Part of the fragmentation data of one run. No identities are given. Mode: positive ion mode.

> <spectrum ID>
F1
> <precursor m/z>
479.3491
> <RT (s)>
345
"Product m/z","rel. int. %"
"123.118","26"
"127.110","22"
"149.133","28"
"183.118","15"
"231.215","23"
"247.132","28"
"272.227","18"
"273.013","22"
"293.215","26"
"296.296","100"
"297.296","31"
"304.201","15"
"355.140","10"
"360.209","19"
"369.203","17"
"380.803","5"
"383.263","19"
"443.253","14"
"444.302","10"
"460.320","12"
"476.760","20"
"477.182","19"
"477.249","21"
"477.288","31"
"477.360","19"
"479.344","35"

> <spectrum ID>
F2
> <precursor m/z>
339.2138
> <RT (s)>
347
"Product m/z","rel. int. %"
"165.088","17"
"165.163","12"
"193.118","18"
"229.070","19"
"249.225","20"
"299.100","13"
"313.007","14"
"321.235","9"
"326.766","4"
"337.107","27"
"337.246","22"
"339.212","100"

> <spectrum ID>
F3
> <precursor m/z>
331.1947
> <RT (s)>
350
"Product m/z","rel. int. %"
"91.045","20"
"91.058","17"
"92.057","25"
"111.074","25"
"135.023","21"
"149.059","44"
"173.136","18"
"195.051","25"
"213.106","16"
"253.211","41"
"272.201","25"
"289.144","19"
"290.148","18"
"295.162","23"
"313.186","60"
"314.153","15"
"314.193","21"
"314.220","20"
"315.184","26"
"329.142","15"
"331.196","100"

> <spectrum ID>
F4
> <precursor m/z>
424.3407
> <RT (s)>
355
"Product m/z","rel. int. %"
"85.029","11"
"122.069","13"
"131.976","9"
"137.125","9"
"141.163","9"
"163.073","10"
"177.095","10"
"178.114","8"
"182.082","9"
"185.137","9"
"202.044","9"
"205.127","11"
"222.979","9"
"259.002","9"
"283.158","9"
"283.182","8"
"351.102","9"
"351.158","9"
"369.146","11"
"376.301","9"
"387.154","9"
"389.149","8"
"405.166","34"
"405.239","9"
"406.294","8"
"407.230","10"
"411.505","10"
"424.342","100"

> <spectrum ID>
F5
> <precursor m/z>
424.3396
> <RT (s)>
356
"Product m/z","rel. int. %"
"85.027","21"
"97.066","14"
"123.121","12"
"147.121","13"
"163.149","13"
"190.113","15"
"193.120","13"
"214.137","12"
"222.971","12"
"227.136","13"
"239.091","16"
"275.239","13"
"287.197","13"
"295.179","12"
"309.203","12"
"311.058","11"
"311.219","11"
"351.134","17"
"369.142","24"
"370.149","11"
"387.150","22"
"389.252","13"
"396.951","11"
"405.127","15"
"405.161","35"
"411.089","11"
"415.140","12"
"424.341","100"

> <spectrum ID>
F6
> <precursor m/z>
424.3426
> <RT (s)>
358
"Product m/z","rel. int. %"
"83.081","24"
"85.031","25"
"145.101","16"
"201.128","16"
"208.952","20"
"232.088","22"
"239.183","16"
"246.091","15"
"259.086","24"
"259.249","16"
"260.003","18"
"277.013","20"
"279.038","15"
"322.270","24"
"322.310","20"
"323.314","16"
"351.142","18"
"369.141","44"
"387.151","18"
"387.357","16"
"405.160","49"
"405.219","17"
"405.708","16"
"406.164","25"
"406.171","27"
"407.266","20"
"422.137","18"
"424.343","100"

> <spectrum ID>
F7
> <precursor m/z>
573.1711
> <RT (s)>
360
"Product m/z","rel. int. %"
"88.999","7"
"111.080","5"
"122.096","6"
"175.147","7"
"189.109","9"
"195.065","5"
"233.075","20"
"235.108","6"
"247.136","5"
"287.157","8"
"298.274","6"
"298.997","5"
"301.215","6"
"336.183","6"
"352.197","6"
"355.156","6"
"405.204","6"
"405.244","6"
"426.120","5"
"450.035","5"
"451.130","8"
"453.158","7"
"461.283","8"
"537.386","5"
"539.484","5"
"553.375","6"
"571.306","8"
"573.174","100"

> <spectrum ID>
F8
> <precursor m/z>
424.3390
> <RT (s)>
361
"Product m/z","rel. int. %"
"85.025","19"
"95.085","17"
"181.093","25"
"191.037","15"
"204.139","18"
"205.121","19"
"222.978","16"
"255.983","16"
"264.244","16"
"281.112","18"
"297.164","16"
"322.312","84"
"323.312","18"
"324.319","15"
"337.183","25"
"351.133","43"
"369.147","19"
"370.146","15"
"373.225","15"
"377.214","16"
"388.126","23"
"388.196","16"
"392.114","23"
"405.160","21"
"407.170","19"
"407.323","17"
"414.736","25"
"424.341","100"

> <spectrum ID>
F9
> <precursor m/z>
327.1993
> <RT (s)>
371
"Product m/z","rel. int. %"
"82.075","33"
"83.086","35"
"91.054","30"
"92.066","30"
"97.101","31"
"100.113","32"
"113.134","33"
"119.086","43"
"149.060","40"
"159.003","40"
"165.034","30"
"167.013","36"
"169.086","38"
"171.010","31"
"177.017","36"
"195.135","32"
"199.052","46"
"211.096","31"
"243.154","35"
"245.083","33"
"253.234","32"
"293.218","100"
"299.155","41"
"309.189","37"
"313.194","42"
"313.243","36"
"324.297","46"
"327.197","84"

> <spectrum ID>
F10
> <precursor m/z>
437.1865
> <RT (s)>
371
"Product m/z","rel. int. %"
"222.980","22"
"240.978","15"
"243.154","13"
"259.004","25"
"261.003","18"
"265.017","15"
"287.187","17"
"319.207","22"
"337.029","18"
"339.112","24"
"341.271","51"
"344.983","14"
"356.289","16"
"365.147","24"
"366.145","17"
"371.181","15"
"383.159","19"
"395.089","15"
"399.117","18"
"401.171","23"
"402.198","18"
"402.370","15"
"419.181","100"
"420.178","50"
"421.229","18"
"435.149","31"
"435.228","20"
"437.185","60"

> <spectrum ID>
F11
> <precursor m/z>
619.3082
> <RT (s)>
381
"Product m/z","rel. int. %"
"95.044","9"
"134.073","9"
"193.101","8"
"249.068","10"
"253.101","12"
"267.184","16"
"305.172","8"
"309.185","11"
"319.228","8"
"331.161","10"
"363.202","8"
"385.263","8"
"397.063","8"
"408.231","12"
"428.313","13"
"449.308","12"
"449.734","9"
"454.233","10"
"457.973","9"
"467.083","8"
"495.332","8"
"499.368","19"
"539.410","8"
"585.385","9"
"600.422","16"
"616.411","11"
"617.394","10"
"619.308","100"

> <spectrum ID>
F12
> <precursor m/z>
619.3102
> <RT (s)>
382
"Product m/z","rel. int. %"
"93.072","6"
"177.137","8"
"233.105","8"
"233.136","7"
"240.089","7"
"283.175","9"
"288.941","8"
"289.947","8"
"309.129","11"
"311.030","7"
"322.098","9"
"347.254","6"
"349.268","9"
"351.173","7"
"391.207","10"
"397.316","7"
"413.956","7"
"462.767","11"
"474.285","7"
"478.183","7"
"499.358","16"
"499.444","7"
"500.373","13"
"539.996","8"
"573.339","7"
"598.364","7"
"604.508","8"
"619.304","100"

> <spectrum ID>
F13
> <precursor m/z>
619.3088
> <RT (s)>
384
"Product m/z","rel. int. %"
"95.086","18"
"127.071","25"
"133.086","17"
"135.059","18"
"175.075","22"
"214.081","18"
"232.130","21"
"233.150","21"
"273.170","21"
"274.146","29"
"283.251","24"
"303.118","22"
"309.146","24"
"319.225","67"
"323.214","19"
"349.171","18"
"361.234","15"
"362.279","15"
"393.297","19"
"446.230","29"
"488.374","16"
"558.373","22"
"571.275","16"
"587.409","16"
"595.332","25"
"601.401","16"
"617.389","33"
"619.310","100"

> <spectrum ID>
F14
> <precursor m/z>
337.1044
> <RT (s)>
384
"Product m/z","rel. int. %"
"99.119","12"
"151.097","16"
"195.037","20"
"195.145","14"
"232.051","16"
"239.176","27"
"293.259","21"
"319.295","15"
"337.101","100"

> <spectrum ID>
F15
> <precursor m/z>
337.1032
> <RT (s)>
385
"Product m/z","rel. int. %"
"114.089","31"
"119.053","29"
"293.287","14"
"320.282","19"
"337.105","100"

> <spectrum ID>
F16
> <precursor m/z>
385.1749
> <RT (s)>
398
"Product m/z","rel. int. %"
"107.070","38"
"113.140","53"
"241.146","24"
"268.168","47"
"283.715","9"
"286.883","26"
"369.131","18"
"382.321","21"
"383.188","29"
"383.240","29"
"385.178","100"

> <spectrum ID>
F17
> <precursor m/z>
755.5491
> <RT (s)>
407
"Product m/z","rel. int. %"
"87.067","13"
"97.066","14"
"99.081","73"
"115.073","24"
"117.092","22"
"157.122","100"
"158.126","26"
"159.127","16"
"175.134","43"
"201.122","12"
"215.168","36"
"233.174","27"
"239.122","14"
"273.207","24"
"274.212","14"
"291.216","29"
"308.174","13"
"331.259","21"
"349.258","20"
"350.265","13"
"367.267","17"
"389.287","20"
"425.209","73"
"427.218","13"
"751.517","23"
"752.516","38"
"753.524","21"
"755.541","33"

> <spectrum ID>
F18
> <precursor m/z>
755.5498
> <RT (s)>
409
"Product m/z","rel. int. %"
"99.082","39"
"100.888","20"
"101.110","19"
"115.075","26"
"133.084","21"
"137.063","22"
"157.123","100"
"158.157","26"
"159.128","23"
"215.164","76"
"216.249","16"
"233.177","24"
"273.219","38"
"290.206","24"
"331.244","20"
"344.204","22"
"385.166","24"
"402.251","17"
"421.197","18"
"563.352","19"
"576.846","26"
"604.461","27"
"663.484","24"
"664.417","24"
"715.366","19"
"751.428","18"
"752.941","17"
"753.461","29"

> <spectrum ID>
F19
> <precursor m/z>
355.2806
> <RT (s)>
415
"Product m/z","rel. int. %"
"95.089","11"
"164.156","30"
"241.035","14"
"245.217","13"
"249.056","10"
"263.236","27"
"270.174","11"
"295.258","18"
"313.303","16"
"314.118","15"
"331.306","32"
"333.307","15"
"337.270","10"
"355.279","100"

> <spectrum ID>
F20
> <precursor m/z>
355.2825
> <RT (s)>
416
"Product m/z","rel. int. %"
"167.106","18"
"206.985","16"
"243.136","21"
"267.113","4"
"289.287","10"
"310.209","14"
"332.083","9"
"337.219","21"
"352.245","12"
"355.280","100"

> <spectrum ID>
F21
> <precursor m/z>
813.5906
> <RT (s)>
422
"Product m/z","rel. int. %"
"97.064","15"
"99.080","26"
"115.078","15"
"117.093","30"
"118.095","14"
"131.069","14"
"133.087","14"
"157.122","100"
"158.124","49"
"159.125","17"
"175.132","52"
"201.150","17"
"215.165","76"
"233.175","21"
"234.178","14"
"261.994","15"
"269.203","14"
"273.203","31"
"291.217","16"
"317.731","14"
"331.247","21"
"367.265","14"
"408.303","16"
"542.401","15"
"678.751","15"
"733.415","15"
"811.551","25"
"813.596","28"

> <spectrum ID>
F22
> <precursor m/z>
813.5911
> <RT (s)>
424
"Product m/z","rel. int. %"
"87.044","15"
"99.080","32"
"101.062","16"
"101.096","14"
"117.094","18"
"157.081","18"
"157.121","100"
"168.090","15"
"173.121","16"
"175.131","18"
"215.165","30"
"216.165","18"
"217.260","16"
"224.165","15"
"233.175","22"
"269.997","16"
"273.182","14"
"309.248","16"
"331.239","33"
"349.263","15"
"389.283","16"
"458.190","18"
"487.152","16"
"513.291","19"
"555.456","16"
"659.419","14"
"791.502","19"
"813.596","23"

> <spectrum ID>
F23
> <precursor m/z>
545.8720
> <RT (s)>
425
"Product m/z","rel. int. %"
"89.060","100"
"89.075","54"
"133.086","100"
"177.114","40"
"185.135","46"
"194.140","41"
"205.001","57"
"221.111","41"
"239.167","56"
"241.255","60"
"261.135","51"
"271.128","43"
"276.158","44"
"298.965","49"
"305.749","48"
"315.177","57"
"352.245","92"
"370.153","40"
"376.216","40"
"377.211","57"
"399.260","48"
"419.240","41"
"517.722","51"
"528.343","44"
"537.859","59"
"538.350","49"
"543.380","68"
"545.877","100"

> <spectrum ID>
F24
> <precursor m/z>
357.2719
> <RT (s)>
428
"Product m/z","rel. int. %"
"97.099","9"
"100.083","21"
"115.110","16"
"117.092","100"
"119.021","8"
"123.118","20"
"171.993","19"
"173.159","17"
"175.104","22"
"175.129","20"
"231.227","23"
"233.175","35"
"247.063","16"
"291.216","16"
"311.184","17"
"332.818","22"
"338.344","43"
"349.074","16"
"355.312","10"

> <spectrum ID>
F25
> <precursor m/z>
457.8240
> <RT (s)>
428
"Product m/z","rel. int. %"
"89.059","91"
"117.071","36"
"133.084","78"
"155.101","30"
"175.096","52"
"177.111","100"
"177.126","36"
"221.140","56"
"271.143","31"
"276.161","30"
"283.174","49"
"331.175","32"
"334.204","36"
"351.695","30"
"355.232","30"
"377.213","45"
"397.323","29"
"401.263","33"
"419.225","34"
"420.358","40"
"424.820","35"
"435.233","29"
"437.235","42"
"438.248","31"
"439.320","32"
"446.276","29"
"446.832","29"
"447.868","34"

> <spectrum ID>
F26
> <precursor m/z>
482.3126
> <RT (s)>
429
"Product m/z","rel. int. %"
"91.056","15"
"103.080","12"
"117.095","20"
"133.085","25"
"145.099","15"
"147.116","14"
"177.114","23"
"179.120","14"
"200.986","14"
"239.155","15"
"270.927","12"
"277.161","23"
"286.216","18"
"301.059","13"
"331.215","16"
"337.109","13"
"348.186","15"
"359.238","17"
"373.222","26"
"375.205","16"
"435.190","18"
"437.234","17"
"445.134","16"
"471.827","14"
"472.352","20"
"479.303","21"
"480.389","13"
"482.307","100"

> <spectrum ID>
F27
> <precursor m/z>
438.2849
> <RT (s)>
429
"Product m/z","rel. int. %"
"85.062","17"
"89.059","29"
"97.102","17"
"100.125","13"
"127.139","18"
"133.087","18"
"189.109","18"
"211.116","12"
"237.222","12"
"254.144","13"
"267.174","11"
"284.117","11"
"285.276","18"
"319.277","22"
"327.172","12"
"340.195","15"
"350.184","15"
"382.095","11"
"421.200","15"
"427.295","11"
"428.302","12"
"429.302","27"
"438.289","100"

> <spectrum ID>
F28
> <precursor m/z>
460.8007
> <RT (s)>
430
"Product m/z","rel. int. %"
"81.071","19"
"89.060","38"
"132.047","14"
"133.090","20"
"155.188","32"
"176.997","13"
"177.114","27"
"178.124","15"
"199.092","18"
"204.987","16"
"217.121","17"
"232.130","16"
"243.987","19"
"330.740","19"
"333.182","14"
"351.725","21"
"352.203","21"
"377.203","16"
"381.122","15"
"440.340","15"
"449.806","20"
"450.329","20"
"450.815","14"
"457.789","16"
"457.900","19"
"458.297","27"
"458.355","41"
"460.803","100"

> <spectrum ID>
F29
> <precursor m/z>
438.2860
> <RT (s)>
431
"Product m/z","rel. int. %"
"85.099","5"
"90.065","6"
"113.132","7"
"126.104","8"
"133.087","7"
"184.955","6"
"195.129","6"
"197.221","6"
"198.234","6"
"202.058","7"
"233.069","7"
"239.148","10"
"283.221","5"
"289.166","6"
"312.095","6"
"329.184","9"
"350.184","6"
"377.215","5"
"393.222","6"
"413.766","5"
"418.315","6"
"420.685","7"
"421.224","7"
"422.251","6"
"427.289","10"
"427.789","5"
"435.805","8"
"438.289","100"

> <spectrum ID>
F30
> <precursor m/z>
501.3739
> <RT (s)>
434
"Product m/z","rel. int. %"
"113.064","13"
"133.084","17"
"189.109","13"
"252.968","11"
"268.152","10"
"286.287","12"
"355.286","10"
"365.654","10"
"372.052","14"
"394.404","8"
"405.235","13"
"419.706","10"
"428.107","11"
"432.681","10"
"436.742","10"
"441.796","20"
"442.257","9"
"461.227","15"
"487.364","9"
"498.372","7"
"501.377","100"

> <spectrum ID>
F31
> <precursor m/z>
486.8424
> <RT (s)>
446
"Product m/z","rel. int. %"
"85.104","38"
"89.062","89"
"117.094","38"
"133.086","100"
"157.118","36"
"177.110","34"
"188.108","36"
"210.116","41"
"232.128","35"
"239.168","38"
"254.140","41"
"276.152","48"
"283.181","35"
"299.296","38"
"334.196","40"
"373.218","55"
"377.216","47"
"413.285","39"
"415.259","44"
"429.277","61"
"476.357","36"
"478.339","70"
"479.836","40"
"484.366","41"

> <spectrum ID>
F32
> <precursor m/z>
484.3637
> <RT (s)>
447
"Product m/z","rel. int. %"
"99.083","42"
"99.117","44"
"117.091","60"
"131.159","44"
"133.086","100"
"134.092","51"
"157.124","100"
"162.971","51"
"166.096","56"
"177.113","53"
"195.111","84"
"199.128","53"
"206.141","52"
"217.111","45"
"221.131","45"
"276.155","45"
"283.095","47"
"299.200","49"
"299.288","44"
"363.274","51"
"372.230","56"
"373.215","44"
"377.212","74"
"429.277","62"
"473.315","56"
"473.787","45"
"475.851","75"
"478.280","48"

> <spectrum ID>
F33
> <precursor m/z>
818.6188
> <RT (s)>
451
"Product m/z","rel. int. %"
"87.042","11"
"89.062","19"
"97.097","11"
"131.072","14"
"133.081","14"
"133.123","13"
"134.089","19"
"149.130","13"
"155.183","15"
"157.104","13"
"177.117","23"
"221.134","12"
"239.152","15"
"255.269","11"
"265.164","11"
"343.322","12"
"387.344","10"
"409.354","10"
"583.257","12"
"637.552","11"
"640.185","12"
"646.464","14"
"647.461","11"
"749.156","12"
"757.563","11"
"801.580","12"
"816.061","11"
"818.618","100"

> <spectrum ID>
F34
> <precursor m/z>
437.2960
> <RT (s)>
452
"Product m/z","rel. int. %"
"83.104","5"
"101.102","6"
"115.112","6"
"117.094","4"
"173.153","8"
"174.173","4"
"185.132","6"
"191.058","4"
"203.175","4"
"231.194","7"
"243.172","6"
"266.267","4"
"273.164","5"
"291.224","5"
"307.262","5"
"377.244","4"
"414.718","5"
"418.368","4"
"419.183","5"
"420.220","4"
"429.269","4"
"430.269","5"
"437.300","100"

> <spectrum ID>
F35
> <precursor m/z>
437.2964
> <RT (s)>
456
"Product m/z","rel. int. %"
"77.059","3"
"81.029","4"
"95.089","3"
"99.082","3"
"101.096","3"
"115.113","16"
"117.097","3"
"173.154","14"
"175.134","3"
"189.013","3"
"212.136","4"
"214.163","4"
"231.198","8"
"234.738","3"
"255.155","3"
"311.211","4"
"347.184","3"
"389.257","3"
"417.717","3"
"426.802","3"
"434.796","7"
"435.290","6"
"437.298","100"

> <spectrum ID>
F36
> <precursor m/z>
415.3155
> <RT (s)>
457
"Product m/z","rel. int. %"
"98.061","13"
"101.094","21"
"115.072","27"
"115.111","68"
"117.041","29"
"117.092","100"
"117.132","11"
"118.096","22"
"155.975","22"
"173.153","14"
"174.144","27"
"175.136","56"
"175.186","16"
"176.134","16"
"231.163","21"
"233.174","85"
"234.176","22"
"291.212","11"
"292.189","16"
"292.220","18"
"309.236","19"
"350.243","17"
"357.184","18"
"367.204","20"
"367.269","15"
"396.942","15"
"399.318","14"
"413.327","25"

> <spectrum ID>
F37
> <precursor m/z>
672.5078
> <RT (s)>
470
"Product m/z","rel. int. %"
"162.915","4"
"177.111","6"
"183.097","4"
"208.141","5"
"229.121","4"
"232.206","7"
"249.128","5"
"257.243","4"
"279.198","4"
"290.253","4"
"371.250","4"
"373.152","4"
"377.272","5"
"433.182","5"
"448.746","4"
"464.182","4"
"495.296","4"
"549.315","4"
"615.659","6"
"632.249","5"
"658.760","4"
"669.347","5"
"670.451","25"
"670.542","4"
"670.724","6"
"670.863","5"
"670.955","9"
"672.512","100"

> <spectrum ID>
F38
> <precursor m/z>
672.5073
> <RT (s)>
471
"Product m/z","rel. int. %"
"99.048","48"
"159.115","33"
"203.126","33"
"205.195","52"
"206.999","31"
"251.033","33"
"310.836","22"
"340.092","24"
"345.301","43"
"505.335","34"
"593.347","27"
"599.372","42"
"613.585","27"
"617.335","39"
"618.335","30"
"626.408","22"
"629.222","33"
"649.221","27"
"651.409","25"
"652.543","33"
"653.521","24"
"661.528","27"
"668.965","30"
"669.833","49"
"669.893","40"
"670.459","70"
"670.955","96"
"672.506","100"

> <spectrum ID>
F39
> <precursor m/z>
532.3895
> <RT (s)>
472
"Product m/z","rel. int. %"
"80.989","17"
"81.031","25"
"99.079","72"
"101.097","19"
"115.076","38"
"117.092","100"
"139.077","15"
"157.123","85"
"159.138","16"
"175.133","97"
"176.138","27"
"177.124","23"
"206.137","15"
"215.161","47"
"216.164","22"
"218.183","18"
"231.170","15"
"233.177","42"
"264.194","15"
"291.218","26"
"313.195","18"
"331.239","23"
"411.269","29"
"438.708","16"
"482.403","19"
"523.383","20"
"527.345","17"
"530.415","21"

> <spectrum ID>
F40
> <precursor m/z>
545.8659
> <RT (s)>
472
"Product m/z","rel. int. %"
"81.033","8"
"81.055","7"
"123.083","9"
"157.122","12"
"158.126","9"
"158.146","10"
"159.130","8"
"215.152","8"
"236.174","8"
"264.181","12"
"279.038","8"
"295.186","13"
"302.807","7"
"322.728","10"
"331.212","8"
"358.706","7"
"411.270","7"
"485.299","7"
"493.153","8"
"507.307","8"
"508.843","10"
"524.328","8"
"530.409","10"
"535.632","7"
"543.255","8"
"543.408","13"
"543.445","7"
"545.868","100"

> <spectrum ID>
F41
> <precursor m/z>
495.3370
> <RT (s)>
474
"Product m/z","rel. int. %"
"83.039","4"
"99.084","3"
"103.082","4"
"115.113","10"
"139.070","3"
"173.154","16"
"177.114","3"
"195.132","3"
"201.120","3"
"210.155","4"
"214.155","3"
"233.163","4"
"244.177","4"
"249.210","4"
"274.170","4"
"347.279","5"
"369.267","7"
"385.259","4"
"443.343","3"
"445.302","4"
"447.314","3"
"459.424","4"
"484.356","5"
"484.862","3"
"487.488","4"
"492.831","3"
"493.351","3"
"495.341","100"

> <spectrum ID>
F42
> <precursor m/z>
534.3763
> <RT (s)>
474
"Product m/z","rel. int. %"
"81.032","26"
"99.081","68"
"115.079","30"
"117.091","70"
"118.085","26"
"157.125","69"
"175.135","30"
"206.144","35"
"215.166","42"
"233.127","24"
"233.174","100"
"234.174","29"
"273.177","23"
"273.208","27"
"291.219","50"
"305.075","25"
"331.249","21"
"349.254","24"
"371.247","21"
"407.307","28"
"411.372","20"
"448.330","26"
"468.816","20"
"487.276","34"
"489.830","22"
"511.151","23"
"512.304","38"
"522.396","22"

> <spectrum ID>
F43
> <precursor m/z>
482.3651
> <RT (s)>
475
"Product m/z","rel. int. %"
"81.032","24"
"99.082","7"
"101.097","11"
"115.076","8"
"115.112","87"
"116.114","13"
"117.092","92"
"118.094","6"
"135.104","7"
"173.115","5"
"173.155","100"
"174.157","13"
"175.134","73"
"185.135","11"
"231.196","31"
"233.176","37"
"234.178","6"
"249.205","6"
"289.234","6"
"291.218","11"
"307.248","5"
"349.260","9"
"367.266","5"
"371.239","5"
"407.297","7"
"425.319","6"
"429.282","13"
"465.347","5"

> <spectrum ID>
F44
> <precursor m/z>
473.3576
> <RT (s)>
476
"Product m/z","rel. int. %"
"87.047","6"
"97.101","6"
"99.080","12"
"101.097","10"
"108.076","7"
"115.076","14"
"115.112","36"
"116.114","10"
"117.091","100"
"117.978","6"
"157.120","10"
"173.100","6"
"173.153","47"
"174.159","10"
"175.135","77"
"175.174","7"
"176.137","8"
"217.187","6"
"231.200","11"
"232.205","8"
"233.175","35"
"234.177","9"
"251.185","6"
"291.221","18"
"349.260","15"
"367.273","9"
"407.300","7"
"465.336","9"

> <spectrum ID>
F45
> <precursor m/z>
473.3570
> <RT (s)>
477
"Product m/z","rel. int. %"
"99.081","5"
"101.098","10"
"115.077","7"
"115.112","46"
"116.117","5"
"117.092","100"
"118.096","7"
"173.155","44"
"174.156","11"
"175.134","50"
"176.136","6"
"231.196","5"
"233.174","39"
"234.179","12"
"251.188","5"
"291.215","8"
"349.255","7"
"407.305","5"

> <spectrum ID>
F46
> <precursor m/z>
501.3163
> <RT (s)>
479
"Product m/z","rel. int. %"
"99.080","24"
"115.111","66"
"117.091","30"
"144.105","23"
"159.137","24"
"163.009","23"
"163.903","24"
"173.153","45"
"175.073","38"
"190.044","34"
"203.089","30"
"206.049","28"
"207.013","40"
"208.017","26"
"234.180","28"
"247.049","69"
"249.062","100"
"262.079","25"
"264.073","24"
"305.085","31"
"320.127","26"
"348.283","23"
"362.162","23"
"365.150","23"
"423.146","23"
"463.058","27"
"481.235","29"
"501.315","55"

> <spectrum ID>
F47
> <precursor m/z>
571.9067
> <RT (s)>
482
"Product m/z","rel. int. %"
"81.032","20"
"87.042","13"
"99.080","24"
"117.090","25"
"157.123","100"
"159.135","16"
"175.133","29"
"206.137","25"
"209.021","14"
"215.140","16"
"233.178","21"
"235.159","21"
"293.207","17"
"313.197","14"
"328.257","14"
"371.242","24"
"429.284","17"
"430.296","18"
"539.502","14"
"543.355","16"
"561.418","14"
"563.377","18"
"564.385","14"
"566.465","14"
"571.905","30"

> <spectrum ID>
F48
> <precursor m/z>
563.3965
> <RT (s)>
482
"Product m/z","rel. int. %"
"81.033","20"
"99.079","49"
"99.878","12"
"101.097","22"
"115.076","33"
"117.067","13"
"117.092","76"
"157.123","100"
"158.125","13"
"173.117","12"
"175.134","27"
"215.161","17"
"233.179","28"
"234.181","17"
"235.161","22"
"251.182","16"
"255.104","13"
"255.142","11"
"273.205","32"
"274.209","11"
"291.218","16"
"293.703","14"
"295.193","13"
"349.256","21"
"351.229","13"
"429.278","20"
"487.333","26"
"495.353","13"

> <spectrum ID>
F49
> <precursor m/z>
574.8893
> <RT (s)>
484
"Product m/z","rel. int. %"
"99.036","9"
"99.068","10"
"99.085","12"
"127.074","10"
"157.125","47"
"206.112","11"
"215.162","12"
"216.174","11"
"235.190","9"
"273.177","9"
"273.207","9"
"274.209","10"
"371.239","15"
"372.198","8"
"411.274","9"
"443.291","11"
"490.225","9"
"503.314","8"
"545.373","18"
"553.378","9"
"563.898","9"
"564.388","13"
"571.911","15"
"572.395","9"
"572.900","9"
"574.892","100"

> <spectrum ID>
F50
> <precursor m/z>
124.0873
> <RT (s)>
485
"Product m/z","rel. int. %"
"123.090","15"
"124.033","23"
"124.088","100"

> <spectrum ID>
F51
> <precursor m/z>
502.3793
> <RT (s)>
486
"Product m/z","rel. int. %"
"97.104","12"
"99.082","24"
"101.097","10"
"115.075","39"
"115.112","42"
"115.132","11"
"116.119","11"
"117.090","100"
"118.096","14"
"121.096","13"
"135.090","14"
"159.136","12"
"173.157","43"
"175.106","12"
"175.134","52"
"231.152","13"
"231.197","10"
"233.173","42"
"233.203","18"
"246.197","11"
"291.210","14"
"348.268","10"
"349.260","10"
"350.222","13"
"368.281","14"
"407.258","10"
"407.296","17"
"500.357","16"

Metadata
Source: Homo sapiens
Mass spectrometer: maXis
Preparation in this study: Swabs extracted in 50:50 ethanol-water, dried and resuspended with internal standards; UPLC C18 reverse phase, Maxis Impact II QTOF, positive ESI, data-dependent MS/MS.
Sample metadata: time: Week 10; method: reverse phase C18, positive ESI, Maxis Impact II; clinical group: healthy; material: skin swab, armpit
Project: Lululemon clothes study
Tags: clothes, beauty
MassIVE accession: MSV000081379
